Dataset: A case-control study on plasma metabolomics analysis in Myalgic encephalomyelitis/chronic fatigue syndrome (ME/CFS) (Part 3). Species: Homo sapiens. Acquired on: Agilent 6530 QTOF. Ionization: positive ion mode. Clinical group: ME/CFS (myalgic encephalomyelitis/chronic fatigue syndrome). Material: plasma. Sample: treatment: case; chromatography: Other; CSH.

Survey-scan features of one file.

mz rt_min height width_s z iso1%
303.306 11.42 3.2e3 8 - -
265.143 11.42 2.6e3 3 - -
150.027 11.42 2.5e3 10 - -
196.864 11.43 3.2e3 35 - -
136.069 11.43 2.6e3 7 - -
198.862 11.44 3.7e3 15 - -
230.141 11.45 3.0e3 5 - -
748.032 11.45 2.9e3 6 - -
138.906 11.46 4.1e3 37 - -
453.228 11.46 8.3e3 43 1 28
138.126 11.46 4.8e3 12 - -
199.172 11.46 4.1e3 13 - -
254.823 11.46 3.5e3 6 - -
545.933 11.46 2.4e3 15 - -
502.821 11.47 2.6e3 11 - -
200.077 11.47 2.6e3 7 - -
272.255 11.47 2.3e3 4 - -
209.237 11.47 2.2e3 14 - -
352.111 11.48 2.5e3 7 - -
242.121 11.49 3.2e3 9 - -
134.099 11.49 2.9e3 17 - -
924.009 11.49 2.8e3 8 - -
548.927 11.50 4.7e3 18 - -
238.211 11.50 4.7e3 10 - -
254.242 11.50 3.3e3 16 - -
964.922 11.51 4.1e3 11 1 66
314.780 11.51 2.4e3 1 - -
426.200 11.52 5.6e3 19 - -
236.167 11.52 5.1e3 45 - -
544.923 11.52 2.5e3 37 - -
352.108 11.53 3.3e3 13 - -
187.059 11.54 6.6e3 11 - -
153.137 11.54 5.4e3 9 - -
520.885 11.54 5.3e3 44 - -
435.320 11.54 5.1e3 54 - -
338.092 11.54 4.3e3 20 - -
606.974 11.54 3.8e3 13 - -
300.285 11.54 2.6e3 3 - -
368.270 11.54 2.3e3 5 - -
267.255 11.55 7.3e3 47 - -
352.246 11.55 4.0e3 7 - -
256.820 11.56 3.6e3 30 - -
300.147 11.57 4.7e3 25 - -
250.987 11.57 2.8e3 21 - -
958.873 11.57 2.8e3 5 - -
254.241 11.58 3.4e3 9 - -
194.119 11.58 3.2e3 2 - -
932.862 11.59 5.8e3 9 - -
990.939 11.59 4.1e3 6 1 67
198.181 11.59 2.3e3 21 - -
933.864 11.60 6.8e3 6 1 44
950.907 11.60 5.2e3 7 1 86
242.225 11.60 4.6e3 6 - -
991.939 11.60 3.9e3 7 1 50
242.118 11.60 3.3e3 6 - -
199.172 11.60 2.9e3 4 - -
1002.942 11.60 2.7e3 8 - -
272.255 11.60 2.6e3 10 - -
752.570 11.60 2.3e3 7 - -
977.925 11.61 4.8e3 6 1 55
592.957 11.61 4.1e3 19 1 61
323.201 11.61 2.6e3 8 - -
356.351 11.61 4.4e3 7 - -
924.016 11.61 2.8e3 9 - -
269.247 11.61 2.8e3 8 - -
198.861 11.62 2.9e3 7 - -
976.923 11.63 7.6e3 6 - -
456.453 11.63 4.7e3 4 1 47
551.931 11.63 4.0e3 5 - -
381.279 11.63 3.3e3 4 - -
283.263 11.63 2.6e3 11 - -
134.101 11.64 2.3e3 3 - -
428.419 11.64 2.2e3 3 - -
470.469 11.65 5.7e3 5 1 40
254.824 11.65 3.0e3 6 - -
550.626 11.65 3.0e3 14 - -
136.068 11.66 2.8e3 9 - -
302.145 11.66 4.4e3 26 - -
356.347 11.66 3.8e3 8 - -
258.099 11.66 3.2e3 13 - -
165.110 11.66 2.2e3 7 - -
782.762 11.67 5.4e3 13 - -
579.291 11.67 3.1e3 2 - -
414.274 11.67 2.8e3 7 - -
958.882 11.67 2.8e3 5 1 82
275.277 11.68 3.3e3 12 - -
314.780 11.68 2.4e3 11 - -
140.127 11.69 2.3e3 10 - -
811.789 11.69 2.2e3 6 - -
194.119 11.69 2.2e3 6 - -
147.115 11.70 3.0e3 5 - -
136.063 11.70 2.8e3 3 - -
233.225 11.71 2.9e3 7 - -
548.932 11.71 2.3e3 6 - -
242.122 11.71 4.1e3 4 - -
303.306 11.71 3.9e3 22 - -
1494.268 11.71 3.7e3 5 1 126
285.259 11.71 3.2e3 3 - -
728.709 11.72 9.6e3 6 - -
663.452 11.72 8.0e3 10 - -
393.289 11.72 5.6e3 5 - -
903.527 11.72 4.5e3 6 1 48
790.612 11.72 3.6e3 6 1 48
383.331 11.72 2.6e3 5 - -
352.247 11.73 8.5e3 24 - -
853.802 11.73 2.5e3 8 - -
135.112 11.74 5.5e3 5 - -
313.288 11.74 4.8e3 6 - -
161.131 11.74 3.8e3 6 - -
230.139 11.74 3.2e3 15 - -
178.123 11.74 2.8e3 4 - -
159.029 11.74 2.6e3 3 - -
189.162 11.74 2.6e3 7 - -
745.625 11.75 9.5e3 7 1 58
737.694 11.75 6.2e3 6 - -
386.376 11.75 6.0e3 6 - -
257.228 11.75 5.9e3 3 - -
738.705 11.75 5.6e3 13 - -
242.120 11.75 5.5e3 15 - -
709.675 11.75 4.2e3 5 - -
768.750 11.75 3.8e3 15 - -
275.273 11.75 3.4e3 14 - -
664.458 11.75 3.4e3 15 - -
259.240 11.75 3.1e3 5 - -
350.257 11.75 3.0e3 3 - -
203.179 11.75 2.6e3 7 - -
1021.439 11.75 2.6e3 5 1 61
167.152 11.75 2.4e3 2 - -
338.232 11.75 2.3e3 4 - -
217.193 11.75 2.3e3 7 - -
243.209 11.76 5.3e3 7 - -
156.116 11.76 5.3e3 4 - -
905.525 11.76 4.9e3 6 1 51
219.209 11.76 4.4e3 8 - -
299.271 11.76 3.3e3 7 - -
894.842 11.76 2.7e3 22 - -
506.419 11.76 2.6e3 10 - -
175.146 11.76 2.5e3 6 - -
195.123 11.78 3.4e3 21 - -
748.039 11.78 2.7e3 51 - -
249.253 11.78 2.4e3 6 - -
920.860 11.78 2.3e3 6 - -
338.339 11.78 2.3e3 10 - -
413.266 11.79 9.6e3 9 - -
464.373 11.79 7.9e3 60 1 33
753.717 11.79 7.4e3 11 - -
368.272 11.79 4.3e3 10 - -
1431.353 11.79 4.2e3 4 1 92
946.875 11.79 3.2e3 5 1 56
961.832 11.79 3.1e3 2 - -
824.775 11.79 2.8e3 3 - -
165.115 11.79 2.5e3 6 - -
908.862 11.80 9.4e3 7 1 58
300.288 11.80 3.4e3 4 - -
140.903 11.80 3.0e3 7 - -
440.221 11.80 2.9e3 5 - -
435.320 11.81 4.9e3 41 - -
256.820 11.81 3.8e3 18 - -
338.237 11.81 2.3e3 4 - -
196.866 11.81 2.3e3 5 - -
978.937 11.81 5.1e3 7 1 56
198.862 11.81 3.0e3 21 - -
436.330 11.81 2.3e3 14 - -
167.144 11.81 2.2e3 4 - -
199.174 11.82 3.7e3 12 - -
254.244 11.82 2.9e3 7 - -
258.819 11.82 2.6e3 8 - -
383.361 11.83 4.6e3 3 - -
300.144 11.83 4.3e3 3 - -
550.627 11.83 3.6e3 16 - -
521.889 11.83 2.6e3 12 - -
993.956 11.83 2.3e3 7 - -
544.924 11.83 2.3e3 15 - -
188.054 11.84 4.3e3 22 - -
269.252 11.84 2.8e3 5 - -
663.457 11.85 4.0e3 4 - -
134.100 11.85 2.8e3 19 - -
146.075 11.85 2.3e3 3 - -
739.712 11.86 4.1e3 4 - -
533.905 11.86 3.8e3 18 - -
524.881 11.86 3.4e3 12 - -
934.878 11.86 3.3e3 6 1 78
283.261 11.86 2.5e3 13 - -
390.281 11.86 2.5e3 10 - -
811.803 11.87 3.9e3 5 - -
797.788 11.87 3.4e3 7 - -
961.864 11.87 3.1e3 3 - -
778.604 11.87 2.7e3 9 - -
300.150 11.88 4.0e3 3 - -
254.823 11.88 3.2e3 19 - -
765.578 11.89 6.4e3 53 1 50
752.565 11.89 4.1e3 46 - -
196.863 11.89 3.1e3 23 - -
268.255 11.89 2.6e3 6 - -
426.205 11.89 2.5e3 8 - -
567.946 11.90 2.5e3 6 - -
923.876 11.90 2.3e3 7 - -
986.909 11.90 2.2e3 6 - -
593.960 11.90 2.7e3 8 - -
323.198 11.90 2.4e3 12 - -
368.274 11.92 2.8e3 5 - -
822.801 11.94 3.2e3 10 - -
167.153 11.94 3.0e3 14 - -
506.415 11.94 2.2e3 7 - -
236.165 11.95 3.6e3 10 - -
824.779 11.95 3.2e3 6 - -
315.229 11.95 2.5e3 4 - -
836.819 11.95 3.6e3 4 - -
254.242 11.95 3.2e3 9 - -
494.416 11.96 2.6e3 4 - -
508.863 11.97 3.5e3 23 - -
1006.965 11.97 2.7e3 3 - -
550.624 11.98 3.5e3 17 - -
778.615 11.98 3.1e3 4 - -
242.226 11.99 6.1e3 14 - -
666.628 11.99 2.7e3 9 1 56
242.223 12.00 5.0e3 7 - -
936.893 12.00 4.7e3 5 1 71
186.993 12.00 3.3e3 20 - -
962.901 12.00 3.1e3 3 1 84
450.356 12.00 3.1e3 20 - -
988.920 12.00 3.0e3 4 1 94
494.409 12.00 3.6e3 62 - -
199.172 12.00 3.5e3 7 - -
825.775 12.00 3.1e3 9 - -
1092.924 12.00 2.3e3 8 1 90
751.705 12.01 2.5e3 6 - -
607.971 12.01 2.3e3 15 - -
524.877 12.02 3.3e3 8 - -
303.306 12.02 3.0e3 24 - -
195.122 12.02 2.3e3 3 - -
946.898 12.02 2.3e3 7 - -
922.876 12.03 4.0e3 4 - -
536.908 12.03 2.6e3 8 - -
465.381 12.03 2.6e3 11 - -
950.908 12.04 3.9e3 4 1 61
329.248 12.04 2.5e3 10 - -
314.779 12.04 2.2e3 23 - -
778.600 12.05 3.2e3 4 - -
136.067 12.05 2.6e3 2 - -
809.787 12.05 2.5e3 15 - -
281.267 12.05 2.5e3 6 - -
159.033 12.05 2.2e3 2 - -
413.266 12.06 4.5e3 17 - -
964.919 12.06 3.0e3 11 - -
300.284 12.07 3.4e3 15 - -
1032.863 12.08 3.0e3 9 1 88
338.342 12.08 2.3e3 7 - -
156.116 12.09 4.9e3 6 - -
894.849 12.09 3.8e3 17 1 68
393.291 12.09 3.7e3 4 - -
908.863 12.09 3.4e3 13 1 59
338.232 12.09 3.1e3 20 - -
965.931 12.09 2.5e3 5 - -
198.180 12.09 2.5e3 15 - -
876.799 12.09 2.5e3 15 - -
177.129 12.09 2.3e3 6 - -
506.414 12.09 2.3e3 5 - -
199.174 12.10 4.6e3 3 - -
853.802 12.10 3.3e3 13 1 57
256.818 12.10 3.0e3 2 - -
881.834 12.10 2.9e3 19 - -
824.771 12.10 3.3e3 12 1 74
393.286 12.10 3.3e3 4 - -
265.143 12.10 3.0e3 7 - -
578.943 12.10 2.9e3 11 - -
923.875 12.11 3.3e3 13 - -
160.086 12.11 2.8e3 3 - -
236.166 12.11 2.2e3 5 - -
300.152 12.12 4.2e3 4 - -
187.059 12.12 3.4e3 15 - -
300.286 12.12 2.7e3 16 - -
406.251 12.13 2.3e3 4 - -
852.800 12.14 6.4e3 16 - -
545.928 12.14 2.8e3 11 - -
1347.126 12.14 2.4e3 4 - -
666.619 12.15 3.1e3 15 1 58
765.576 12.15 5.9e3 31 - -
1277.092 12.15 2.4e3 7 - -
1074.913 12.16 6.7e3 10 1 99
256.822 12.16 3.0e3 5 - -
924.022 12.16 2.6e3 4 - -
209.237 12.16 2.4e3 5 - -
481.402 12.16 2.3e3 3 - -
533.909 12.17 4.2e3 13 - -
908.869 12.17 2.7e3 5 - -
353.251 12.18 2.8e3 12 - -
593.955 12.19 2.9e3 26 - -
519.892 12.19 2.5e3 8 - -
302.142 12.19 2.4e3 6 - -
323.197 12.19 2.3e3 13 - -
548.925 12.20 5.1e3 37 - -
393.290 12.20 3.3e3 11 - -
450.357 12.20 2.4e3 12 - -
146.072 12.20 2.2e3 6 - -
195.119 12.20 2.2e3 2 - -
1276.086 12.20 3.5e3 15 - -
187.055 12.20 3.3e3 5 - -
453.226 12.20 2.5e3 5 - -
1163.091 12.21 4.1e3 3 - -
1340.010 12.21 2.6e3 7 - -
266.240 12.21 2.3e3 17 - -
300.148 12.22 3.8e3 8 - -
408.247 12.22 2.9e3 6 - -
406.255 12.22 2.5e3 5 - -
140.906 12.22 2.4e3 6 - -
1392.179 12.22 2.3e3 9 - -
242.122 12.23 2.9e3 16 - -
518.886 12.24 4.3e3 11 - -
315.230 12.24 3.1e3 10 - -
1277.099 12.24 2.7e3 5 - -
1347.132 12.24 2.6e3 11 - -
238.212 12.25 7.5e3 34 - -
381.283 12.25 6.7e3 61 - -
368.269 12.25 5.9e3 47 - -
1390.174 12.25 4.6e3 18 - -
281.266 12.25 2.3e3 12 - -
195.221 12.25 2.9e3 4 - -
269.250 12.26 3.5e3 10 - -
1113.057 12.26 3.0e3 3 1 66
1276.095 12.27 5.4e3 4 1 48
247.020 12.27 2.5e3 4 - -
217.107 12.27 2.3e3 4 - -
135.084 12.28 8.3e3 43 - -
1275.087 12.28 3.9e3 13 - -
1391.176 12.28 3.7e3 17 - -
268.255 12.28 2.3e3 11 - -
520.885 12.29 7.6e3 51 1 49
1348.129 12.30 2.9e3 16 1 77
532.901 12.30 8.5e3 52 - -
167.154 12.30 2.4e3 10 - -
352.247 12.31 8.6e3 36 - -
1072.009 12.31 8.5e3 3 1 74
1101.058 12.31 7.9e3 3 1 90
1087.043 12.31 6.6e3 3 1 66
1049.958 12.31 5.6e3 2 1 93
567.945 12.33 2.6e3 9 - -
338.339 12.33 2.6e3 18 - -
663.453 12.34 3.9e3 28 - -
465.373 12.34 2.9e3 8 - -
267.254 12.34 9.2e3 50 - -
390.285 12.34 3.0e3 9 - -
247.019 12.34 2.6e3 9 - -
408.249 12.35 2.9e3 8 - -
1189.000 12.35 2.6e3 7 1 104
778.593 12.37 3.7e3 4 - -
501.407 12.37 2.5e3 3 - -
252.227 12.38 6.9e3 46 - -
606.974 12.38 6.0e3 37 - -
566.944 12.38 5.8e3 43 - -
1389.173 12.39 4.3e3 19 - -
752.567 12.39 4.1e3 9 - -
413.264 12.39 3.6e3 3 - -
315.231 12.39 3.2e3 11 - -
338.233 12.39 2.9e3 18 - -
146.069 12.39 2.7e3 23 - -
323.197 12.39 2.7e3 8 - -
302.144 12.39 2.7e3 4 - -
138.904 12.39 2.3e3 4 - -
300.287 12.39 2.9e3 10 - -
1504.259 12.39 2.2e3 20 - -
255.236 12.40 9.1e3 31 - -
195.120 12.40 2.3e3 2 - -
534.903 12.40 2.3e3 15 - -
266.238 12.41 2.4e3 5 - -
1392.183 12.41 2.3e3 7 - -
607.974 12.42 3.5e3 18 - -
353.249 12.43 3.1e3 15 - -
590.956 12.43 2.9e3 6 - -
544.922 12.43 2.6e3 32 - -
533.906 12.44 5.0e3 28 - -
269.250 12.44 3.7e3 3 - -
268.255 12.44 2.3e3 6 - -
506.421 12.44 2.2e3 10 - -
187.058 12.44 3.0e3 7 - -
406.256 12.44 2.7e3 4 - -
140.904 12.44 2.2e3 15 - -
778.599 12.45 3.2e3 15 - -
186.992 12.47 3.3e3 22 - -
256.820 12.47 2.8e3 11 - -
254.242 12.48 4.2e3 37 - -
167.152 12.48 3.3e3 4 - -
413.266 12.49 4.0e3 13 - -
924.014 12.49 3.4e3 21 - -
342.193 12.49 2.3e3 4 - -
390.280 12.49 2.2e3 2 - -
242.224 12.49 6.7e3 29 - -
752.571 12.50 3.2e3 11 - -
258.098 12.50 2.6e3 9 - -
766.571 12.51 2.4e3 11 - -
465.376 12.52 2.8e3 16 - -
369.347 12.53 3.2e3 6 - -
436.322 12.53 3.1e3 3 - -
578.937 12.53 2.4e3 5 - -
300.283 12.54 2.9e3 4 - -
390.286 12.54 2.8e3 3 - -
329.250 12.55 2.6e3 6 - -
323.199 12.55 2.5e3 5 - -
281.264 12.55 2.3e3 3 - -
302.143 12.55 2.3e3 5 - -
